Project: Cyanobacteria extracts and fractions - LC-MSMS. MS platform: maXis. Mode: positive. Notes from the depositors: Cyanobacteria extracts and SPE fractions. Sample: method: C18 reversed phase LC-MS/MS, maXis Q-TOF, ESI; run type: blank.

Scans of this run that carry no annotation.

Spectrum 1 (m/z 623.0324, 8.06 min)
Ion m/z,Abund
125.967,461
269.924,457
287.939,495
289.931,679
331.943,1186
351.952,773
353.946,501
393.964,1804
413.970,1113
415.966,1113
455.982,1703
457.979,513
475.991,1891
477.986,3554
540.003,8795
541.007,832
558.014,2907
623.031,9999

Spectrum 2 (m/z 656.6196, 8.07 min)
Ion m/z,Abund
82.918,330
130.064,399
144.077,380
158.946,355
175.016,394
184.870,1252
267.269,370
284.804,912
296.234,350
302.303,478
355.175,675
482.759,335
635.658,1020
654.488,670
654.601,586
656.620,9999

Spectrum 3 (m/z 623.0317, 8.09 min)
Ion m/z,Abund
269.924,411
289.933,382
331.944,825
351.952,490
373.955,365
393.964,1535
413.972,985
415.965,916
455.983,1444
457.981,405
475.991,1535
477.986,3055
478.985,351
540.004,7571
541.008,771
558.014,2444
623.032,9999

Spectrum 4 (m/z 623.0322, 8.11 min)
Ion m/z,Abund
287.936,367
290.918,362
291.928,363
331.945,966
351.949,610
393.964,1786
413.972,1022
415.966,1129
455.983,1491
457.981,507
475.991,1739
477.986,3208
478.978,357
540.004,8122
541.005,825
558.016,2746
559.022,358
623.033,9999

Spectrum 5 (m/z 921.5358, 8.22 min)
Ion m/z,Abund
565.198,388
583.209,476
593.187,1002
595.196,440
625.222,9999
626.225,4145
627.221,3418
628.222,1147
642.225,1146
643.232,4245
644.240,2563
645.235,1185
646.230,557
903.526,899
904.530,1022
905.522,617
917.685,547
921.528,1007

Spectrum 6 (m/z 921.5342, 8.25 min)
Ion m/z,Abund
583.208,764
584.220,359
593.196,444
595.195,395
625.222,9999
626.223,4223
627.220,4052
628.223,967
642.228,992
643.233,4340
644.233,2168
645.231,1854
646.228,510
903.523,1186
904.527,818
905.521,909
906.521,382
921.536,1252

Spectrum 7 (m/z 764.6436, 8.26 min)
Ion m/z,Abund
80.918,249
184.052,3388
184.867,334
185.057,517
226.937,403
236.136,1529
284.802,411
482.378,1302
500.391,3098
501.390,1146
502.407,403
658.551,308
761.572,249
761.633,305
761.663,350
762.625,459
762.683,342
764.639,9999

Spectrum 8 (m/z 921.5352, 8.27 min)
Ion m/z,Abund
565.199,289
583.206,639
593.201,335
595.192,309
625.221,9999
626.226,2927
627.220,3071
628.226,1160
642.225,986
643.234,3947
644.234,1875
645.229,1448
646.234,439
903.524,1189
904.527,496
905.527,379
917.686,247
921.533,1254

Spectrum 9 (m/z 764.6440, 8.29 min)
Ion m/z,Abund
144.077,263
184.055,4436
184.870,524
185.065,400
200.111,294
226.936,277
236.136,1174
257.056,257
482.382,1034
483.381,524
500.392,3952
501.395,1380
502.410,394
621.445,267
658.552,1181
761.612,474
762.590,377
764.647,9999

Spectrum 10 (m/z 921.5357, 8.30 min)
Ion m/z,Abund
565.197,256
583.211,815
584.211,281
593.194,842
594.201,307
625.223,9999
626.225,4077
627.221,3869
628.219,1227
642.223,1102
643.233,3484
644.234,1748
645.230,1268
646.232,329
903.525,998
904.531,706
905.512,476
921.530,1085

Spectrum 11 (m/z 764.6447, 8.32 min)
Ion m/z,Abund
144.080,357
184.054,6616
185.057,377
200.939,291
236.134,822
284.801,428
301.054,301
474.374,341
483.390,491
500.390,3662
501.391,695
502.397,494
625.516,344
658.554,514
761.610,337
762.611,458
762.684,311
764.642,9999

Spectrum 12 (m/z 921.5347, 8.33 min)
Ion m/z,Abund
565.196,424
583.207,540
584.208,274
593.189,748
625.221,9999
626.223,3994
627.219,3923
628.221,1077
642.223,989
643.233,4448
644.234,1693
645.230,1861
646.230,479
903.532,889
904.528,482
905.528,402
917.680,405
921.541,901

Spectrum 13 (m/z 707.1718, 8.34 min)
Ion m/z,Abund
184.054,214
184.869,211
200.939,138
292.287,180
310.302,181
346.785,256
355.060,296
356.059,124
357.055,240
358.061,137
361.013,272
443.307,263
444.369,161
446.709,197
543.232,150
686.678,127
705.480,125
707.170,9999

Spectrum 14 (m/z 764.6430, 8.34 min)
Ion m/z,Abund
184.053,3300
236.133,486
284.806,504
443.300,450
482.379,780
484.393,420
500.392,2873
501.396,1374
658.553,654
707.173,645
708.182,405
761.538,390
761.618,426
762.533,333
762.593,423
762.625,453
762.688,411
764.644,9999

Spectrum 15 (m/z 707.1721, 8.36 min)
Ion m/z,Abund
115.061,133
184.060,73
184.871,73
225.025,71
281.041,86
284.995,71
286.990,70
301.046,103
355.063,137
356.064,109
357.060,122
358.057,79
359.019,78
360.019,70
361.015,88
373.095,94
686.684,86
707.171,9999

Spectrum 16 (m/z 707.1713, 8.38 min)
Ion m/z,Abund
90.951,508
115.061,355
129.076,477
184.056,776
184.872,819
284.800,551
285.800,433
301.054,327
342.768,355
367.284,355
395.198,331
406.337,378
444.363,425
507.664,366
686.691,370
687.686,745
688.693,390
707.173,9999

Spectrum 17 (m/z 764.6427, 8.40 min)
Ion m/z,Abund
109.076,332
184.055,5912
184.871,606
185.060,620
284.802,483
482.381,887
483.397,371
500.393,4189
501.394,1017
528.424,361
605.551,343
658.539,526
706.521,386
761.538,786
761.678,674
762.547,544
762.612,537
764.645,9999

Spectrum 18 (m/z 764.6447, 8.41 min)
Ion m/z,Abund
118.025,348
184.055,6669
184.869,668
186.061,512
190.883,402
236.133,1102
342.760,316
482.381,341
500.393,3720
501.390,1059
506.669,352
658.557,551
706.542,398
761.594,561
761.653,444
762.621,590
762.672,608
764.643,9999

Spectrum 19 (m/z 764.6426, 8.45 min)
Ion m/z,Abund
184.054,5385
184.871,985
185.060,479
216.906,373
236.136,471
284.802,479
402.297,432
482.378,704
500.390,3200
501.397,409
502.394,417
658.542,545
761.661,518
761.741,350
762.468,413
762.596,884
762.689,397
764.644,9999

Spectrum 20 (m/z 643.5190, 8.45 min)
Ion m/z,Abund
123.095,747
184.873,1073
245.213,848
256.248,986
262.239,5317
263.238,928
280.254,2284
310.231,747
311.213,870
346.781,1124
500.481,9994
501.482,3408
502.496,1950
516.467,1218
518.491,9999
519.493,4567
520.495,1196
641.414,776

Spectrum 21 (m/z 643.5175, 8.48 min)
Ion m/z,Abund
184.871,1262
245.212,1291
256.257,913
262.240,8031
263.244,2041
264.257,1462
280.251,2486
284.800,713
285.804,809
334.301,1061
500.479,9901
501.483,4357
502.498,2553
516.486,683
518.491,9999
519.495,4074
520.503,920
625.496,950

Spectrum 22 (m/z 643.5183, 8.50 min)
Ion m/z,Abund
184.873,1398
245.214,713
256.253,538
262.239,7148
263.244,1139
264.258,1125
280.249,1970
284.807,915
334.309,741
346.780,1405
363.114,629
500.481,9594
501.485,2949
502.494,1272
516.476,762
518.490,9999
519.491,2817
520.500,1188

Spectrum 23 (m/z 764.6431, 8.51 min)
Ion m/z,Abund
158.947,376
184.054,4362
184.869,340
185.055,443
236.134,619
284.806,464
285.808,340
482.385,555
483.383,431
500.391,3008
501.397,775
502.409,795
658.546,775
761.546,340
761.601,479
762.523,399
762.663,743
764.646,9999

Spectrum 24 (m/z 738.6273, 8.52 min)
Ion m/z,Abund
144.079,100
184.868,98
236.139,84
284.799,219
302.813,78
380.303,87
415.039,84
474.372,455
475.373,150
482.377,269
500.394,314
501.406,91
735.511,107
735.639,231
735.694,103
736.615,89
736.683,139
738.628,9999

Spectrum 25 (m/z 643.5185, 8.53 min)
Ion m/z,Abund
109.075,644
133.076,759
184.867,1504
245.216,723
262.240,6845
263.243,895
280.255,2098
284.804,630
285.806,666
334.301,1511
363.117,874
500.478,9999
501.478,3855
502.489,1648
516.477,981
518.490,9267
519.494,4326
520.504,3366

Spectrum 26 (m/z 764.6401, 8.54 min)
Ion m/z,Abund
158.943,419
184.055,4606
184.869,1128
185.062,419
226.934,724
236.135,370
352.794,379
402.302,502
482.388,887
500.393,2634
501.397,724
502.398,690
657.540,443
658.551,1457
761.673,739
762.558,404
762.630,1360
764.643,9999

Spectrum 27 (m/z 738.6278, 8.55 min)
Ion m/z,Abund
184.056,140
184.871,161
236.132,92
284.800,133
359.018,190
379.316,93
380.313,94
456.365,309
474.372,523
475.379,165
482.373,154
500.394,301
502.394,88
735.533,92
735.657,169
736.643,171
736.675,187
738.627,9999

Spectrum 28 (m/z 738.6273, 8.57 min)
Ion m/z,Abund
158.943,129
184.054,99
184.869,202
190.880,134
236.137,212
284.802,348
299.052,140
344.757,93
376.833,96
456.359,162
474.380,517
475.383,236
482.379,188
500.391,337
735.476,98
736.491,142
736.646,254
738.627,9999

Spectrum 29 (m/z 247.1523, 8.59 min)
Ion m/z,Abund
80.918,807
124.063,9999
125.066,1233
138.043,661
148.065,1909
165.093,1461
212.864,558
245.136,514

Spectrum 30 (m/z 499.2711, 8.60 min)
Ion m/z,Abund
162.886,728
184.870,1423
190.881,311
203.058,217
282.809,427
284.802,702
285.804,265
347.778,220
362.224,252
497.289,256
497.381,417
499.272,9999

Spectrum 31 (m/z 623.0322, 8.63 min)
Ion m/z,Abund
287.935,387
289.932,435
290.918,360
331.944,888
351.951,625
373.957,387
393.965,1617
413.972,922
415.967,1000
455.983,1439
457.980,388
475.989,1329
477.985,3011
540.004,7993
541.006,987
558.015,2461
623.032,9999

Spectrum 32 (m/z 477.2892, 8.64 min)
Ion m/z,Abund
91.027,545
147.094,1573
148.098,334
184.870,989
189.142,352
253.029,9999
254.032,1472
271.041,818
309.094,6689
310.098,1160
327.106,492
339.182,338
365.158,2171
366.164,791
383.169,404
461.253,716
462.265,382
474.390,752

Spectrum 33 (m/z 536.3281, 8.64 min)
Ion m/z,Abund
184.872,2070
253.028,4489
256.252,588
264.255,1327
281.287,718
282.269,4692
283.271,973
284.798,905
299.295,2154
309.096,6244
310.100,1072
327.108,702
365.159,9999
366.164,2330
383.172,1186
421.223,1254
499.273,7524
500.271,713

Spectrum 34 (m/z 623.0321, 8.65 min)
Ion m/z,Abund
289.931,618
331.945,784
333.941,360
351.951,723
353.947,391
393.964,1839
395.960,426
413.973,1125
415.968,1168
455.984,1582
457.979,391
475.991,1664
477.987,3339
540.005,8542
541.008,1148
558.015,2587
559.023,360
623.033,9999

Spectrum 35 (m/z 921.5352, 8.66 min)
Ion m/z,Abund
565.200,377
583.211,457
593.195,712
594.200,323
625.222,9999
626.224,4416
627.220,3859
628.224,1242
642.225,1075
643.233,4453
644.233,2206
645.230,1640
646.235,586
903.525,1249
904.524,742
905.530,469
906.531,325
921.537,1177

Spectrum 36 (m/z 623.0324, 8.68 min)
Ion m/z,Abund
289.933,451
331.944,784
351.952,637
393.964,1514
413.971,1092
415.967,1131
455.982,1427
457.980,410
475.990,1709
477.986,3400
540.003,8161
541.008,894
558.016,2470
623.031,9999

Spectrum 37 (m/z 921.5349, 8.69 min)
Ion m/z,Abund
565.202,318
583.209,532
593.198,544
594.197,247
625.222,9999
626.226,3794
627.221,3640
628.221,1147
642.225,872
643.231,4265
644.233,1854
645.231,1581
646.236,564
903.524,1133
904.527,679
905.525,486
921.533,1194

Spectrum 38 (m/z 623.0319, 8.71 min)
Ion m/z,Abund
269.924,473
289.932,652
290.918,427
311.938,420
331.944,1096
351.951,702
352.936,405
393.964,2191
413.969,1134
415.967,1102
455.983,1701
457.979,486
475.989,1919
477.986,3243
540.004,8349
541.004,1080
558.015,2836
623.032,9999

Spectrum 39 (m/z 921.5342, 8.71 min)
Ion m/z,Abund
565.201,474
566.198,202
583.208,381
593.197,624
625.221,9999
626.225,4289
627.221,3691
628.223,1476
642.224,977
643.232,4929
644.233,1926
645.231,1771
646.234,552
903.524,1120
904.528,843
905.525,491
906.520,278
921.536,1470

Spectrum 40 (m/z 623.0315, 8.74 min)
Ion m/z,Abund
269.923,518
289.932,519
290.916,502
331.944,1194
351.951,817
353.947,514
393.964,2349
413.971,1337
415.967,1348
455.983,1893
457.980,695
475.989,1995
477.985,3306
540.005,9893
541.006,1255
558.015,3041
559.020,585
623.032,9999

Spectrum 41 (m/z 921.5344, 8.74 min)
Ion m/z,Abund
565.198,546
583.211,506
593.196,682
594.199,321
595.195,295
625.221,9999
626.224,4187
627.219,3857
628.222,1278
642.225,862
643.231,4943
644.235,1846
645.231,1852
646.234,563
903.525,945
904.530,696
905.524,551
921.533,1188

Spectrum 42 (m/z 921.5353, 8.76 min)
Ion m/z,Abund
565.199,518
583.211,481
585.206,297
593.192,691
595.191,334
625.222,9999
626.225,3889
627.219,3769
628.223,1185
642.223,1056
643.233,4528
644.234,2077
645.232,1582
646.233,506
903.519,1005
904.524,607
905.526,366
921.536,1280

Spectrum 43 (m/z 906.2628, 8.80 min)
Ion m/z,Abund
167.033,1254
221.070,2317
225.028,1230
239.081,5229
281.040,2480
284.996,1274
295.094,2002
299.052,5605
300.054,1290
355.061,9999
356.063,4121
359.022,4897
360.020,1808
361.020,1568
415.029,1795
429.084,6176
430.086,3093
431.079,1489

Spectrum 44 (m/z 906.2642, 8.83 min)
Ion m/z,Abund
149.022,2012
221.067,2790
225.028,2125
239.082,5224
281.038,3051
284.996,1285
299.050,5956
300.049,1720
301.047,1351
341.008,2207
355.063,9999
356.064,4414
357.058,1838
359.022,4018
360.023,1526
429.084,7157
430.086,4013
431.081,2442

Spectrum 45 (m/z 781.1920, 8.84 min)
Ion m/z,Abund
184.052,417
184.873,183
223.047,334
224.047,176
286.999,189
299.054,191
300.050,229
355.059,719
356.065,404
357.059,513
359.018,198
371.095,171
373.095,213
389.298,230
431.080,209
778.664,207
779.531,198
781.190,9999

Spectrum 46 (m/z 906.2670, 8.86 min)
Ion m/z,Abund
149.023,1675
167.036,1656
221.068,2837
225.026,3869
239.080,4558
281.040,1282
284.999,1997
295.092,1859
299.051,6352
341.008,1379
355.063,9999
356.060,4357
357.059,2412
359.020,5034
415.029,2038
429.084,8983
430.085,3952
431.082,2776

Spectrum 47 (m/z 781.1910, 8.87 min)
Ion m/z,Abund
73.016,384
184.055,267
223.050,354
283.037,250
284.798,311
299.047,374
300.047,327
301.052,264
352.801,295
355.062,480
356.062,606
357.057,437
358.062,271
360.026,476
361.023,415
389.300,281
779.667,395
781.188,9999

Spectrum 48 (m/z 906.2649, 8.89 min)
Ion m/z,Abund
147.043,928
221.068,2136
225.028,1468
239.080,4238
240.083,1225
281.037,910
295.093,1137
299.052,3230
300.054,1210
341.006,2136
355.063,9999
356.062,2715
357.062,1072
359.020,4836
360.020,1355
429.081,5937
430.084,2727
431.082,1575

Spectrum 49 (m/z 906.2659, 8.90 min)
Ion m/z,Abund
149.023,1566
167.036,1528
221.068,2030
225.029,2595
239.080,4541
295.093,1784
299.051,5019
300.050,1283
341.010,1344
355.060,9999
356.062,2016
357.061,1909
359.019,5073
415.031,1340
429.084,7563
430.084,3532
431.078,1542
432.082,1232

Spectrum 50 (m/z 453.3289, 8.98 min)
Ion m/z,Abund
80.919,986
90.951,449
184.870,1744
187.018,9999
188.021,1650
205.031,718
218.902,536
303.817,483
453.328,1033

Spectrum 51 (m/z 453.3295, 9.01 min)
Ion m/z,Abund
90.948,763
184.872,1367
184.959,668
185.868,420
187.019,9999
188.020,2030
226.201,763
311.170,467
453.329,1609

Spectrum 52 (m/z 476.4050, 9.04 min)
Ion m/z,Abund
80.918,1097
90.946,657
184.866,514
251.035,657
281.042,569
284.807,447
285.808,576
307.108,494
309.089,576
339.189,860
473.346,1138
474.348,528
476.404,9999

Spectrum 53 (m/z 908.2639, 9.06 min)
Ion m/z,Abund
149.025,1426
221.068,2861
225.027,2678
239.082,5000
281.040,1961
284.999,1488
295.093,1498
299.051,5629
300.052,1680
341.010,1784
355.062,9999
356.064,5244
357.058,2445
359.020,6371
360.022,2287
429.082,7983
430.085,3398
431.080,2934

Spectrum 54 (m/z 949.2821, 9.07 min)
Ion m/z,Abund
149.021,1262
221.069,2124
225.027,2154
239.080,5654
281.042,2237
285.000,1572
299.052,4262
355.063,9325
356.061,3408
357.060,1315
359.018,5141
360.019,2221
415.031,2358
429.082,9999
430.087,5048
431.089,1754
503.108,1542
945.524,1806

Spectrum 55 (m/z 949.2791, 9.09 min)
Ion m/z,Abund
149.022,1726
221.069,1772
225.029,1296
239.079,5331
295.092,1005
299.049,3896
355.061,8744
356.060,3313
357.057,1931
359.018,5205
360.023,1991
415.036,939
429.083,9999
430.083,3169
431.081,2717
667.213,1778
668.212,946
946.527,1501

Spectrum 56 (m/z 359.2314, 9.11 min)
Ion m/z,Abund
105.045,615
145.080,446
184.870,1021
191.010,541
357.194,967
357.261,493
359.232,9999

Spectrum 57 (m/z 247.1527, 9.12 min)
Ion m/z,Abund
107.034,1576
117.938,658
124.062,9999
125.065,499
133.952,513
135.946,925
137.943,731
148.065,1822
165.094,550
212.863,550

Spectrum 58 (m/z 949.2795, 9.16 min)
Ion m/z,Abund
149.023,2013
167.035,2243
222.068,1243
225.029,1551
239.080,4553
240.082,1261
281.040,1824
284.997,1184
299.053,3606
341.011,1284
355.061,9999
356.063,2208
359.019,4104
415.032,1279
429.084,7582
430.088,2859
431.086,3227
667.224,1332

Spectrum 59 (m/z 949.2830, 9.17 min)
Ion m/z,Abund
221.071,1399
225.028,2198
239.080,3156
240.080,1451
281.042,1020
295.092,1068
299.052,4260
300.054,1941
355.062,9999
356.062,2120
357.062,1741
359.019,5444
360.026,1083
415.033,1147
429.082,6762
430.089,4333
431.080,1999
667.216,1651

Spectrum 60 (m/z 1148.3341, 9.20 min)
Ion m/z,Abund
223.049,991
281.039,875
299.050,2661
300.051,973
341.010,909
355.062,9999
356.063,3291
357.059,1686
359.021,3803
360.022,1084
361.018,826
371.093,4543
372.094,1897
373.088,1052
429.084,3789
430.086,1452
431.082,1119
445.116,1739
